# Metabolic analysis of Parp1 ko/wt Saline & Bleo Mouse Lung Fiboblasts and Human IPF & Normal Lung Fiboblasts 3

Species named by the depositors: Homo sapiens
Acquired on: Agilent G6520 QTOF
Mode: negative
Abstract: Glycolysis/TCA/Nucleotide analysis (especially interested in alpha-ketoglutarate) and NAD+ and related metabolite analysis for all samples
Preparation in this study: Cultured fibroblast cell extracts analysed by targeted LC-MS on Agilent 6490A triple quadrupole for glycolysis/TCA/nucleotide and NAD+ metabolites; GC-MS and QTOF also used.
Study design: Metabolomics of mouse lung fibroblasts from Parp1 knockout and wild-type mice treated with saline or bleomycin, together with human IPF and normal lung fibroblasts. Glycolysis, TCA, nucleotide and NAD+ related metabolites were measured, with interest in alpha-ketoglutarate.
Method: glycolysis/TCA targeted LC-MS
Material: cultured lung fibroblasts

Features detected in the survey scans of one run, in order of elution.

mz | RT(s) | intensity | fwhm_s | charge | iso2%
685.597 | 290 | 7.4e2 | 4 | - | -
150.931 | 290 | 7.2e2 | 17 | - | -
176.987 | 291 | 1.1e3 | 5 | - | -
305.015 | 291 | 1.0e3 | 10 | - | -
195.141 | 291 | 9.7e2 | 20 | - | -
310.278 | 291 | 8.0e2 | 30 | - | -
208.108 | 292 | 1.9e3 | 27 | - | -
271.227 | 293 | 1.8e3 | 14 | - | -
324.261 | 293 | 1.2e3 | 23 | - | -
447.135 | 293 | 8.1e2 | 26 | - | -
407.264 | 294 | 1.2e3 | 20 | - | -
129.091 | 294 | 1.2e3 | 37 | - | -
472.182 | 294 | 8.8e2 | 13 | - | -
499.291 | 295 | 8.5e2 | 12 | - | -
176.989 | 296 | 9.7e2 | 14 | - | -
361.240 | 296 | 7.5e2 | 18 | - | -
323.188 | 297 | 9.7e2 | 7 | - | -
529.255 | 298 | 2.6e3 | 26 | 1 | -
359.220 | 298 | 2.2e3 | 23 | - | -
239.196 | 298 | 1.3e3 | 8 | - | -
270.238 | 298 | 7.4e2 | 9 | - | -
379.082 | 299 | 2.2e3 | 62 | - | -
472.177 | 300 | 1.1e3 | 43 | - | -
208.070 | 300 | 9.0e2 | 12 | - | -
686.600 | 300 | 7.3e2 | 6 | - | -
167.107 | 301 | 1.3e3 | 21 | - | -
264.056 | 301 | 1.0e3 | 26 | - | -
307.243 | 302 | 2.2e3 | 13 | - | -
228.080 | 302 | 1.8e3 | 27 | - | -
226.188 | 302 | 1.5e3 | 30 | - | -
181.061 | 302 | 1.4e3 | 88 | - | -
305.018 | 302 | 9.4e2 | 11 | - | -
171.101 | 302 | 8.7e2 | 26 | - | -
505.259 | 302 | 7.9e2 | 7 | - | -
603.958 | 302 | 7.5e2 | 34 | - | -
347.011 | 302 | 7.3e2 | 24 | - | -
331.255 | 303 | 3.4e3 | 30 | - | -
485.279 | 303 | 1.9e3 | 25 | - | -
243.195 | 303 | 1.4e3 | 35 | - | -
1034.988 | 303 | 9.3e2 | 20 | - | -
363.224 | 304 | 8.5e2 | 12 | - | -
223.168 | 305 | 2.5e3 | 30 | - | -
121.032 | 305 | 1.5e3 | 62 | - | -
539.139 | 305 | 7.9e2 | 27 | - | -
479.232 | 305 | 7.3e2 | 7 | - | -
125.018 | 306 | 3.2e3 | 37 | - | -
240.080 | 306 | 2.8e3 | 74 | - | -
353.189 | 307 | 3.2e3 | 26 | 1 | -
480.328 | 307 | 1.3e3 | 18 | - | -
766.530 | 307 | 7.3e2 | 11 | - | -
247.041 | 308 | 1.1e3 | 17 | - | -
332.212 | 308 | 9.0e2 | 7 | - | -
277.211 | 309 | 3.2e3 | 5 | - | -
482.261 | 309 | 1.6e3 | 35 | - | -
211.169 | 309 | 1.0e3 | 28 | - | -
235.177 | 309 | 9.9e2 | 27 | - | -
341.214 | 309 | 8.9e2 | 17 | - | -
461.311 | 309 | 8.5e2 | 14 | - | -
243.076 | 310 | 1.9e3 | 4 | - | -
285.267 | 310 | 1.7e3 | 15 | - | -
379.239 | 310 | 1.5e3 | 30 | - | -
201.027 | 310 | 1.1e3 | 12 | - | -
171.056 | 310 | 9.5e2 | 33 | - | -
375.223 | 310 | 8.6e2 | 7 | - | -
221.013 | 310 | 8.2e2 | 75 | - | -
150.041 | 310 | 7.6e2 | 33 | - | -
237.150 | 311 | 1.4e3 | 37 | - | -
134.892 | 311 | 8.0e2 | 4 | - | -
269.240 | 312 | 2.9e3 | 25 | - | -
214.188 | 312 | 1.2e3 | 29 | - | -
869.548 | 312 | 8.6e2 | 28 | - | -
335.223 | 313 | 3.2e3 | 29 | - | -
171.101 | 313 | 1.2e3 | 26 | - | -
131.085 | 313 | 1.1e3 | 12 | - | -
229.185 | 314 | 1.3e3 | 10 | - | -
177.041 | 314 | 8.2e2 | 22 | - | -
914.573 | 314 | 7.5e2 | 27 | - | -
488.248 | 315 | 2.4e3 | 26 | 1 | -
708.647 | 315 | 1.0e3 | 59 | - | -
112.052 | 315 | 7.3e2 | 16 | - | -
241.079 | 316 | 1.2e3 | 51 | - | -
298.246 | 316 | 9.9e2 | 33 | - | -
837.541 | 316 | 9.5e2 | 34 | - | -
101.023 | 316 | 9.5e2 | 12 | - | -
740.377 | 316 | 7.7e2 | 25 | - | -
309.172 | 317 | 1.3e3 | 32 | - | -
208.070 | 317 | 9.7e2 | 5 | - | -
336.227 | 317 | 8.2e2 | 25 | - | -
190.985 | 318 | 9.9e2 | 18 | - | -
267.228 | 318 | 9.3e2 | 6 | - | -
455.238 | 318 | 7.9e2 | 7 | - | -
766.540 | 318 | 7.9e2 | 20 | 1 | -
357.932 | 318 | 7.4e2 | 7 | - | -
239.159 | 319 | 2.5e3 | 25 | - | -
490.246 | 319 | 1.1e3 | 21 | - | -
510.298 | 320 | 1.1e3 | 24 | - | -
557.288 | 320 | 8.7e2 | 23 | - | -
256.096 | 320 | 8.7e2 | 10 | - | -
520.284 | 320 | 8.1e2 | 15 | - | -
332.261 | 320 | 8.0e2 | 13 | - | -
